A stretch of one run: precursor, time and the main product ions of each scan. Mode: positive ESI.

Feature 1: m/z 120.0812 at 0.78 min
VS [over 70%]: 120.081
M [10 to 30%]: 103.055

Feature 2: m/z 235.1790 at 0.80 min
VS [over 70%]: 235.178
S [30 to 70%]: 86.095
M [10 to 30%]: 186.930 207.030

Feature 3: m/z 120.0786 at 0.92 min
VS [over 70%]: 120.080
W [up to 10%]: 84.955

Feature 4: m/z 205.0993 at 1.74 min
VS [over 70%]: 188.071
S [30 to 70%]: 205.096
M [10 to 30%]: 189.074
W [up to 10%]: 142.060 144.080 146.059 153.955 160.092 170.063 186.055

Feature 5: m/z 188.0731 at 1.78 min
VS [over 70%]: 188.069
S [30 to 70%]: 146.060
M [10 to 30%]: 144.086 145.933 151.112 170.060
W [up to 10%]: 118.134

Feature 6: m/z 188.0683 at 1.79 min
VS [over 70%]: 188.072
M [10 to 30%]: 127.076 146.058
W [up to 10%]: 125.060 128.950 143.073 143.995 147.073

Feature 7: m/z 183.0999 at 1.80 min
VS [over 70%]: 183.100
M [10 to 30%]: 141.961 159.969
W [up to 10%]: 97.972 131.977 139.986 160.967 165.088 166.091 177.981

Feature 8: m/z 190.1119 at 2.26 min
VS [over 70%]: 144.104
M [10 to 30%]: 86.093 168.039
W [up to 10%]: 149.965 172.102

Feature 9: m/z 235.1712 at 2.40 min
VS [over 70%]: 86.097
S [30 to 70%]: 125.040 173.084 175.119
M [10 to 30%]: 146.993 157.022 167.922 207.061

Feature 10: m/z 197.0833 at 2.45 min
VS [over 70%]: 197.081
S [30 to 70%]: 174.977
M [10 to 30%]: 111.082 125.060 169.124
W [up to 10%]: 120.977 179.065

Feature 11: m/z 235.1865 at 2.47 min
VS [over 70%]: 86.098
M [10 to 30%]: 87.044 167.950 231.928

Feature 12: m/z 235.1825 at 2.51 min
VS [over 70%]: 235.182
M [10 to 30%]: 86.097
W [up to 10%]: 190.134 194.943 212.961 215.969 219.074 219.162

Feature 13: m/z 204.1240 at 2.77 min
VS [over 70%]: 158.118
S [30 to 70%]: 204.125
M [10 to 30%]: 115.076 141.029 159.125 186.113
W [up to 10%]: 107.031 132.095 187.106

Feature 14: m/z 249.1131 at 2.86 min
VS [over 70%]: 187.073 204.075 221.090 231.105 247.072
S [30 to 70%]: 162.939 203.069
M [10 to 30%]: 222.044

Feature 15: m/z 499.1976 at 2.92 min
VS [over 70%]: 499.193
M [10 to 30%]: 131.070 185.080 191.019 211.139 214.136 297.055 301.067 320.178 356.026

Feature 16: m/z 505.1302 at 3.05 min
VS [over 70%]: 505.137
M [10 to 30%]: 133.098 191.147 209.161
W [up to 10%]: 134.114 168.032 181.045 254.992 293.211 475.125

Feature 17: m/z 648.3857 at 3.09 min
VS [over 70%]: 648.381
M [10 to 30%]: 89.061 133.086 173.098 199.092 307.149 453.142 631.362 632.370 646.238

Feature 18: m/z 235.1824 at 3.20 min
VS [over 70%]: 235.181
M [10 to 30%]: 86.094
W [up to 10%]: 87.099 198.127 201.063 201.082 210.958

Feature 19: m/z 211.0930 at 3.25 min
VS [over 70%]: 211.095
W [up to 10%]: 86.095 98.060 113.065 135.080 147.038 154.064 165.057 192.068

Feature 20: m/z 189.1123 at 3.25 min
VS [over 70%]: 189.114
M [10 to 30%]: 97.100 125.098 171.101
W [up to 10%]: 98.104 125.985 126.101 131.034 172.054

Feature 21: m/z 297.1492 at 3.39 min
VS [over 70%]: 297.152
S [30 to 70%]: 279.145
M [10 to 30%]: 139.072 195.071 207.080 211.075 215.060 239.242 257.250 280.143

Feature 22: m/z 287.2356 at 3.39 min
VS [over 70%]: 184.170
S [30 to 70%]: 185.174
M [10 to 30%]: 159.034 204.995 230.051 238.025 244.935 283.102
W [up to 10%]: 111.077 179.080

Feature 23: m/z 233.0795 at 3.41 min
VS [over 70%]: 233.080
W [up to 10%]: 86.094 109.066 124.084 208.095

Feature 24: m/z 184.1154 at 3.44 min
VS [over 70%]: 156.137 184.115
S [30 to 70%]: 163.122
M [10 to 30%]: 97.965 114.965 131.982 159.968 161.095 179.105
W [up to 10%]: 181.121

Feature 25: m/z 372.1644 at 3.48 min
VS [over 70%]: 372.159
S [30 to 70%]: 176.082
W [up to 10%]: 148.051 148.085 183.111 227.931 237.116 263.950 345.119 364.938

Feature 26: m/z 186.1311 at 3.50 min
VS [over 70%]: 186.132
S [30 to 70%]: 163.117 181.124
M [10 to 30%]: 89.042 128.087 145.100 159.971 177.015
W [up to 10%]: 145.929 164.108

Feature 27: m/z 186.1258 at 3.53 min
VS [over 70%]: 163.113
M [10 to 30%]: 75.025 127.097 135.084 162.096 181.124
W [up to 10%]: 121.070 145.104 164.116 181.093

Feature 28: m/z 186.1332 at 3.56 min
VS [over 70%]: 163.115 186.130
S [30 to 70%]: 181.126
M [10 to 30%]: 89.044 101.969 127.093 182.124
W [up to 10%]: 99.042 99.059 177.026

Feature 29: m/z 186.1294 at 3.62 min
VS [over 70%]: 163.116 186.130
M [10 to 30%]: 97.990 145.083 145.107 179.980 180.024 181.124

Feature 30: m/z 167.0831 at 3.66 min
VS [over 70%]: 167.086
M [10 to 30%]: 165.073
W [up to 10%]: 84.956 120.083 120.983 124.085 125.986 144.001 152.065 162.008

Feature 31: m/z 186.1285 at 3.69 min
VS [over 70%]: 163.115
S [30 to 70%]: 186.131
M [10 to 30%]: 145.103 162.011 163.905 164.120 176.952 181.125 181.947 182.136

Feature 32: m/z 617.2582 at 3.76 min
VS [over 70%]: 617.262
W [up to 10%]: 109.052 193.087 208.079 285.180 289.087 312.927 323.024 336.099 389.120

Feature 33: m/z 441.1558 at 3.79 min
VS [over 70%]: 101.062 252.061 329.220 423.290
S [30 to 70%]: 101.072 295.122 344.996 356.190 405.192 439.228

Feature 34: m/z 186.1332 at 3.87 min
VS [over 70%]: 163.115 186.130
S [30 to 70%]: 181.125
M [10 to 30%]: 127.093 164.115
W [up to 10%]: 107.053 116.998 128.096 135.091 169.119

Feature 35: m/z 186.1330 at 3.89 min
VS [over 70%]: 163.115 186.132
M [10 to 30%]: 128.100 145.105 181.124
W [up to 10%]: 99.063 164.120

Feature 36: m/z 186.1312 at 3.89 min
VS [over 70%]: 163.116
S [30 to 70%]: 186.131
M [10 to 30%]: 127.093 145.105 181.125
W [up to 10%]: 77.006 162.010 164.118 171.222 182.127

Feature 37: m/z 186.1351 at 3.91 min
VS [over 70%]: 163.115 186.132
S [30 to 70%]: 181.124
M [10 to 30%]: 145.103 164.115 182.130
W [up to 10%]: 97.068 100.065 161.094 181.010

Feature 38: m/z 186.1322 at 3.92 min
VS [over 70%]: 163.114 186.132
M [10 to 30%]: 145.104 164.119 181.126
W [up to 10%]: 93.036 101.038 121.068 163.939 182.128

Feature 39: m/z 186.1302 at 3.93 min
VS [over 70%]: 163.115 186.132
M [10 to 30%]: 99.067 164.119 181.125
W [up to 10%]: 95.017 107.054 165.110 183.131

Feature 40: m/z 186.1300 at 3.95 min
VS [over 70%]: 163.115 186.132
S [30 to 70%]: 181.128
M [10 to 30%]: 127.094 145.104 182.126
W [up to 10%]: 99.063 164.113 181.956 183.132

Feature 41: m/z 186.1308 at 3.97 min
VS [over 70%]: 163.116 186.131
S [30 to 70%]: 181.126
M [10 to 30%]: 145.100 164.120
W [up to 10%]: 79.018 93.039 95.019 127.094 182.128

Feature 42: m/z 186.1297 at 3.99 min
VS [over 70%]: 163.114 186.131
M [10 to 30%]: 145.106 181.126
W [up to 10%]: 99.061 123.120 127.089 164.116 171.090 182.123

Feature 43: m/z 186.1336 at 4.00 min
VS [over 70%]: 163.114 186.132
S [30 to 70%]: 181.127
M [10 to 30%]: 79.020 127.095 164.115 182.123
W [up to 10%]: 93.037 107.055 145.104

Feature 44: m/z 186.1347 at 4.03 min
VS [over 70%]: 163.115 186.132
M [10 to 30%]: 164.115 181.124
W [up to 10%]: 83.085 89.044 95.014 107.053 141.050 182.125

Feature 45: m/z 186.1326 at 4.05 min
VS [over 70%]: 163.116 186.134
M [10 to 30%]: 127.098 145.104 164.119 181.127
W [up to 10%]: 98.987 143.089

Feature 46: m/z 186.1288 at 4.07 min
VS [over 70%]: 163.115
S [30 to 70%]: 181.123 186.130
M [10 to 30%]: 127.096
W [up to 10%]: 89.043 99.060 114.975 128.094 145.108 164.115

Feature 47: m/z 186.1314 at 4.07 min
VS [over 70%]: 163.115
S [30 to 70%]: 181.127 186.130
M [10 to 30%]: 99.062 145.106 164.117
W [up to 10%]: 97.991 121.065 127.095 159.976

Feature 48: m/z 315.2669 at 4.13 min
VS [over 70%]: 212.199
S [30 to 70%]: 315.264
M [10 to 30%]: 95.086 150.069 171.066 213.198 255.087 257.098
W [up to 10%]: 279.181 299.197

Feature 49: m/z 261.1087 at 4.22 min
VS [over 70%]: 261.109

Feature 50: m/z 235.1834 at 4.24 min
VS [over 70%]: 86.093
M [10 to 30%]: 194.977

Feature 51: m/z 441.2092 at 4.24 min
VS [over 70%]: 441.204
M [10 to 30%]: 99.077 112.090 121.103 233.180 242.999 289.107 327.124 337.048 365.246

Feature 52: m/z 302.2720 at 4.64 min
VS [over 70%]: 266.248
S [30 to 70%]: 284.263
M [10 to 30%]: 137.057 157.131 171.060 183.175 227.218 259.012 267.221 302.269

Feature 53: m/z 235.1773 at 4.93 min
VS [over 70%]: 235.180
M [10 to 30%]: 86.096 229.998
W [up to 10%]: 172.954 212.105 216.924 229.081

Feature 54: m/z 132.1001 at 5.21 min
VS [over 70%]: 132.100
S [30 to 70%]: 86.096

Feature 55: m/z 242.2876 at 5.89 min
VS [over 70%]: 242.284
W [up to 10%]: 125.146 161.133 205.121

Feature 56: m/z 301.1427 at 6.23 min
VS [over 70%]: 301.140
M [10 to 30%]: 97.064 125.132 145.093

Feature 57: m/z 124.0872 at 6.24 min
VS [over 70%]: 124.088
S [30 to 70%]: 124.038
W [up to 10%]: 123.080 124.171

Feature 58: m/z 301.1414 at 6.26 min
VS [over 70%]: 301.145
W [up to 10%]: 240.101

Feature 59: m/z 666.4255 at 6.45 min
VS [over 70%]: 184.073
S [30 to 70%]: 666.434
W [up to 10%]: 81.029 174.099 177.111 185.077 227.125 267.095 621.458 663.419

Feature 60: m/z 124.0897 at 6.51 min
VS [over 70%]: 124.089
S [30 to 70%]: 124.038
M [10 to 30%]: 123.096
W [up to 10%]: 124.378

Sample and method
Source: Homo sapiens
Instrument: maXis
Preparation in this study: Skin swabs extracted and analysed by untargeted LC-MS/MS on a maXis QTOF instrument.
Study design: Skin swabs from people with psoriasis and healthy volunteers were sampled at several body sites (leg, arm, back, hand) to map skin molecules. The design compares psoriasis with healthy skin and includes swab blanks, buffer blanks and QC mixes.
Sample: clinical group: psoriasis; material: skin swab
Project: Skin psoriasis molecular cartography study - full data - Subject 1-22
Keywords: Skin, Psoriasis
Accession: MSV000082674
